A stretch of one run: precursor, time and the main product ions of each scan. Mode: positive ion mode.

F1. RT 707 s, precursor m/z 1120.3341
strong (>30%): 1120.3269
medium (5-30%): 223.0508 224.0719 226.9544 239.0689 239.0926 299.0477 355.0723 357.0531 373.0831 683.0343
weak (<5%): 167.0345 223.0342 225.0348 238.0703 358.0581 431.0829 609.9924 615.9484 623.0488 696.6171

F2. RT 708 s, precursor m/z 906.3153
strong (>30%): 237.0757
medium (5-30%): 238.0763 239.0737 299.0525 311.0933 355.0687 359.0251
weak (<5%): 167.0523 181.0678 223.0631 225.0373 285.0094 312.0919 356.0655 357.0715 371.0941 373.0834 429.0863 430.0797

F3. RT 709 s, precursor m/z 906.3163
strong (>30%): 237.0772
medium (5-30%): 223.0624 238.0789 239.0777 299.0624 311.0962 355.0709
weak (<5%): 167.0528 181.0681 225.0413 238.0398 240.0816 300.0600 312.0948 356.0725 357.0639 359.0283 371.1016 429.0833

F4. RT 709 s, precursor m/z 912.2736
strong (>30%): 237.0787 238.0778 239.0746 912.2759
medium (5-30%): 169.0534 224.0694 225.0464 240.0848 299.0601 300.0706 311.0940 355.0724 356.0718 357.0705 359.0424 373.0978
weak (<5%): 167.0520 181.0680 223.0659 226.0341 227.0419 255.0916 285.0139 303.0227 313.1040 358.0749 360.0199 430.0970

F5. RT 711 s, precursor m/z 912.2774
strong (>30%): 237.0767 238.0778 239.0752 912.2687
medium (5-30%): 149.0397 167.0589 181.0703 223.0596 225.0389 240.0746 299.0561 311.1020 312.0993 355.0672 356.0669 357.0547 360.0344 361.0284
weak (<5%): 224.0634 225.0645 226.9532 300.0565 301.0129 301.0621 313.0900 314.0948 372.1054 909.3061

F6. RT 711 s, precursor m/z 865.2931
strong (>30%): 237.0774 238.0793
medium (5-30%): 167.0547 223.0562 224.0589 225.0446 226.9517 239.0803 240.0968 243.0293 299.0538 300.0378 300.0586 301.0544 302.0765 304.0238 311.1036 340.9820 355.0757 357.0322 357.0664 358.0740 371.1012 373.1079 429.0824 865.2834
weak (<5%): 287.0035 433.0502

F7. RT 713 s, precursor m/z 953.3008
strong (>30%): 237.0748
medium (5-30%): 238.0756 239.0712 311.0974
weak (<5%): 181.0659 223.0601 299.0572 312.0963

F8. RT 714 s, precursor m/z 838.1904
strong (>30%): 239.0907 299.0577 355.0653 357.0650 838.1909
medium (5-30%): 149.0393 167.0508 169.0546 221.0815 225.0398 227.0412 240.0937 241.0895 285.0056 287.0082 295.1057 300.0565 301.0570 302.0602 356.0645 358.0660 359.0360 360.0193 361.0215 373.0798 375.0696 417.0367 505.1079

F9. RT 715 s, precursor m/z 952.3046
strong (>30%): 237.0757
medium (5-30%): 181.0680 225.0470 237.0155 238.0763 239.0690 299.0608 311.0970
weak (<5%): 163.0664 167.0469 223.0609 224.9541 240.0718 285.0084 300.0456 355.0680 357.0622 359.0250 384.9709 474.9279 552.9903 881.7301

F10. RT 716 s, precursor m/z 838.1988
strong (>30%): 357.0640 838.1945
medium (5-30%): 167.0514 168.0519 169.0512 225.0411 226.9481 239.0924 240.0944 241.0889 299.0581 300.0617 301.0579 355.0685 356.0679 358.0653 359.0281 359.0662 360.0237 361.0270 375.0672 416.0364 417.0320
weak (<5%): 221.0783 226.0380 285.0133 287.0073 302.0592

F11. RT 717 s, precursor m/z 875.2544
strong (>30%): 167.0524 239.0933 299.0595 355.0672 356.0699 359.0264
medium (5-30%): 223.0594 225.0430 226.0384 240.0945 241.0940 281.0490 285.0104 300.0564 301.0533 303.0189 344.9771 357.0672 358.0620 360.0287 373.0798 374.0775 414.9990 415.0362 418.9963 429.0924 430.0946 489.0633

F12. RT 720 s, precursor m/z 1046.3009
strong (>30%): 355.0685 356.0641 359.0286 1046.2993
medium (5-30%): 167.0501 223.0589 225.0425 226.0428 239.0784 239.1013 240.0950 285.0122 297.0826 299.0561 300.0652 301.0638 357.0721 358.0735 360.0219 361.0174 371.0960 372.0906 373.0878 374.0748 429.0878 430.0881 431.0875 432.0923

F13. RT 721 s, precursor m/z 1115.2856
strong (>30%): 467.0995 541.1157 542.1248 543.1160 549.1365 550.1248 1045.2966 1046.3030 1047.2897 1048.3060 1049.2947
medium (5-30%): 167.0527 299.0505 355.0742 401.0985 468.1037 469.1077 475.1181 551.1354 552.1384 615.1444 616.1304 617.1438 623.1581 624.1616 625.1558 1046.1385 1050.3062

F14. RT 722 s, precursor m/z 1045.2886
strong (>30%): 299.0614 355.0686 356.0667 357.0653 359.0236 1045.2905
medium (5-30%): 167.0516 223.0641 225.0396 239.0921 285.0124 300.0628 301.0567 360.0297 361.0281 371.0963 372.1011 373.0857 374.0728 374.0912 375.0760 429.0889 430.0865 431.0836 432.0852 445.1152 447.1061 504.1042

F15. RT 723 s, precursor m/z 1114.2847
strong (>30%): 467.1026 475.1196 541.1212 542.1177 543.1089 549.1351 550.1386 615.1412 1045.2914 1046.2858 1047.2944 1048.2982
medium (5-30%): 179.0428 401.0911 468.0973 469.1058 476.1238 544.1101 551.1356 552.1363 616.1340 617.1383 623.1624 624.1579 625.1791 1045.1619 1049.2993 1050.2872

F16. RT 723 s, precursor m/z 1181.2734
strong (>30%): 1045.2943 1046.2927 1047.2955 1048.2832
medium (5-30%): 1045.0386 1046.1874 1049.1720 1049.3031 1050.2958
weak (<5%): 216.9017 226.9486 401.0726 503.0765 542.1239 549.1376 623.1740 1045.1013 1046.9072 1048.0365 1048.0824 1179.2316

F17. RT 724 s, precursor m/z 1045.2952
strong (>30%): 299.0553 355.0656 356.0672 357.0634 359.0270 371.0991 429.0857 1045.2866
medium (5-30%): 167.0506 223.0611 225.0438 239.0922 285.0085 297.0814 300.0579 301.0581 358.0641 360.0291 361.0224 372.0941 373.0823 374.0836 430.0852 431.0845 432.0866 445.1204 446.1161 504.1096

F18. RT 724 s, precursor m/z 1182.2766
strong (>30%): 1045.2899 1046.2894 1047.2964 1048.2902
medium (5-30%): 1048.1929 1049.2961 1050.2830 1180.2548 1182.2747
weak (<5%): 239.0487 239.0937 355.0344 362.9247 429.0727 475.1159 542.0685 545.1165 550.1388 570.9862 634.8450 1044.9409 1045.0532 1046.9563 1048.0839 1049.1343 1051.2936 1179.2804

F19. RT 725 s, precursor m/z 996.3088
strong (>30%): 299.0583 355.0635 357.0640 359.0218 371.0983
medium (5-30%): 167.0523 223.0595 224.0626 225.0365 237.0723 239.0898 281.0493 285.0115 297.0819 300.0627 303.0166 354.9969 356.0705 360.0245 361.0229 372.0705 372.0987 373.0769 374.0670 429.0935 430.0964 431.0917 445.1157

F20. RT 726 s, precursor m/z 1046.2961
strong (>30%): 1046.2897
medium (5-30%): 225.0425 239.0892 299.0590 300.0610 301.0556 355.0684 356.0691 357.0644 358.0641 359.0262 360.0259 361.0237 371.0999 372.1031 373.0928 374.0827 429.0900 430.0859 431.0855
weak (<5%): 167.0511 223.0581 285.0087 375.0839 415.0347 416.0335 432.0829 445.1258

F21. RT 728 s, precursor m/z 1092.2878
strong (>30%): 1092.2825
medium (5-30%): 237.0775 238.0777 299.0572 355.0670 356.0676 357.0670 359.0252 371.0964 372.0971
weak (<5%): 225.0447 226.9282 226.9522 239.0840 300.0623 301.0498 358.0667 361.0237 373.0676 373.0981 415.0469 429.0849 430.0876 431.0686 432.0891 445.1157 447.1097 503.1141

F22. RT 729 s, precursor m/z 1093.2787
strong (>30%): 1091.2847 1093.2771
medium (5-30%): 226.9469 357.0686
weak (<5%): 200.9469 225.0373 237.0694 238.0796 239.0779 299.0655 300.0563 355.0428 355.0697 356.0445 356.0700 358.0690 359.0234 361.0136 371.0996 373.0986 429.0952 430.0610 431.0872 808.4972

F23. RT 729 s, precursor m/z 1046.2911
strong (>30%): 1046.2936
medium (5-30%): 226.9481 299.0533 355.0676 356.0724 357.0609 359.0208 373.0978 429.0872 430.9095
weak (<5%): 158.9542 167.0476 225.0457 239.0883 285.0054 300.0574 301.0444 359.0687 360.0424 361.0449 362.9165 371.0982 374.0774 375.0786 430.0950 431.0800 447.1126 498.8903

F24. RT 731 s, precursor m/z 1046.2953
strong (>30%): 1046.2939
medium (5-30%): 158.9654 226.9481 294.9325 362.9225 430.9011 498.9059
weak (<5%): 200.9582 225.0450 239.0914 285.0088 336.9245 355.0687 356.0744 357.0634 360.0220 362.8389 362.8720 379.9168 430.8542 437.8685 446.1380 488.7954 544.2579 560.2651 566.8985 628.2613 997.3160

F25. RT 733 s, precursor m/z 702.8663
strong (>30%): 226.9495
medium (5-30%): 158.9615 362.9235 430.9118
weak (<5%): 227.9542 294.9406 560.2692

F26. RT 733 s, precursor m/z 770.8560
strong (>30%): 226.9500
medium (5-30%): 158.9610 294.9382 362.9257 430.9153
weak (<5%): 227.9547 560.2666

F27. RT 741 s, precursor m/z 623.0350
strong (>30%): 477.9923 540.0070 623.0341
medium (5-30%): 269.9394 287.9397 289.9437 290.9236 291.9388 292.9262 331.9583 351.9627 352.9492 353.9519 373.9630 393.9686 395.9600 411.9826 413.9826 415.9695 433.9907 455.9845 457.9805 475.9928 540.9976 558.0170
weak (<5%): 329.9595 332.9424 333.9366

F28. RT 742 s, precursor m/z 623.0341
strong (>30%): 477.9890 540.0072 558.0173 623.0350
medium (5-30%): 125.9868 204.9751 269.9275 289.9407 291.9410 331.9553 333.9519 349.9605 351.9549 373.9625 391.9633 393.9704 413.9779 415.9706 455.9884 475.9853 477.9131 539.8781 541.0106
weak (<5%): 274.9449 329.9471 395.9690 494.0088 559.0165

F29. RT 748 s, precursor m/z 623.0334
strong (>30%): 477.9872 540.0060 623.0306
medium (5-30%): 248.9790 269.9359 289.9378 331.9527 351.9590 353.9537 373.9652 393.9698 413.9783 415.9730 455.9886 457.9842 475.9933 478.9818 541.0054 558.0148 559.0173
weak (<5%): 125.9879 204.9727 291.9361 329.9560 333.9429 395.9612 416.9573 476.9980

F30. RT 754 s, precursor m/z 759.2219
strong (>30%): 167.0523 225.0418 239.0892 299.0601 300.0574 355.0659 359.0253 360.0305 415.0406
medium (5-30%): 149.0406 168.0546 227.0301 240.0971 281.0527 282.0499 285.0125 295.1020 301.0552 341.0147 344.9733 356.0630 357.0512 359.9895 361.0237 416.0384 429.0849 430.0884 503.1075

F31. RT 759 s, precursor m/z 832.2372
strong (>30%): 239.0944 299.0612 355.0666 359.0277
medium (5-30%): 149.0442 167.0538 221.0809 225.0387 226.0429 240.0969 241.0921 281.0498 284.9980 295.1030 300.0596 301.0563 344.9905 346.9692 356.0689 357.0709 358.0628 360.0063 361.0261 373.0724 415.0411 419.0060 429.0515 429.0920

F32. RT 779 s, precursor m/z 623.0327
strong (>30%): 477.9883 540.0057 558.0165 623.0318
medium (5-30%): 269.9342 289.9399 329.9590 331.9536 351.9578 393.9699 413.9788 415.9701 455.9893 457.9776 475.9933 541.0070
weak (<5%): 247.9345 248.9780 287.9473 290.9285 333.9463 352.9413 353.9542 391.9776 395.9636 416.9610 478.9858 559.0236

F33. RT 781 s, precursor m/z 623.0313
strong (>30%): 477.9897 540.0058 558.0179 623.0315
medium (5-30%): 289.9395 331.9527 351.9586 353.9543 373.9631 393.9697 413.9761 415.9735 455.9878 457.9818 475.9970 478.9822 541.0092
weak (<5%): 125.9878 269.9383 287.9469 290.9268 291.9395 309.9527 329.9548 349.9639 352.9453 391.9758 395.9680

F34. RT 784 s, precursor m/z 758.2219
strong (>30%): 167.0534 239.0921 299.0572 355.0683 359.0288
medium (5-30%): 149.0402 169.0460 221.0822 223.0563 225.0393 237.0772 240.0898 240.1128 241.0869 281.0522 285.0074 300.0552 301.0654 313.1111 344.9713 360.0279 361.0300 415.0403 416.0350 429.0768 430.0852 478.9630 503.0710

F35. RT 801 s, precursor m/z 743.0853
strong (>30%): 299.0570 644.0097
medium (5-30%): 122.0562 167.0529 169.0260 208.0766 225.0193 239.0584 239.0919 240.0424 285.0063 300.0230 300.0562 301.0738 355.0642 356.0741 359.0331 360.0308 361.0242 415.0431 416.0221 419.0033 429.0903 489.0197 503.1017 622.0333 643.8808 645.0207

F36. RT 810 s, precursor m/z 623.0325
strong (>30%): 477.9883 540.0048 558.0159 623.0322
medium (5-30%): 289.9430 291.9372 331.9514 351.9602 353.9539 393.9702 413.9774 415.9684 455.9856 457.9823 475.9942 478.9814 541.0128
weak (<5%): 204.9731 287.9452 290.9260 311.9431 329.9546 333.9512 349.9607 373.9670 391.9701 395.9669 559.0243

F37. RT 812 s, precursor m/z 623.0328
strong (>30%): 477.9897 540.0054 558.0162 623.0322
medium (5-30%): 289.9421 329.9566 331.9515 351.9614 393.9707 413.9777 415.9720 455.9871 457.9846 475.9940 478.9857 541.0059
weak (<5%): 245.9383 269.9366 287.9422 290.9278 292.9225 309.9519 333.9499 353.9527 373.9636 395.9690 411.9832 559.0171

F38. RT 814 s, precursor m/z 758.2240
strong (>30%): 167.0531 225.0396 239.0944 299.0599 300.0615 359.0218
medium (5-30%): 149.0436 168.0545 223.0658 226.0360 237.0769 240.0959 241.0876 281.0478 285.0087 301.0625 303.0224 314.1125 341.0183 344.9665 355.0676 356.0721 360.0294 361.0203 415.0367 418.9844 429.0823 430.0859

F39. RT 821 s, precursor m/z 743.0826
strong (>30%): 644.0140
medium (5-30%): 122.0536 134.9981 167.0509 221.0822 239.0917 241.0910 299.0594 300.0601 344.9299 344.9720 355.0708 359.0241 359.9781 416.0435 429.0927 430.0861 478.9666 622.0246 643.9089 644.9788 645.0129
weak (<5%): 167.0884 240.0976 360.0158 415.0125 505.0902 643.8575

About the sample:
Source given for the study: animalia
MS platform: maXis
Preparation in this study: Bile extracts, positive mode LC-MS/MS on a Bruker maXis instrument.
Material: bile
Method: positive mode LC-MS/MS, maXis
Title: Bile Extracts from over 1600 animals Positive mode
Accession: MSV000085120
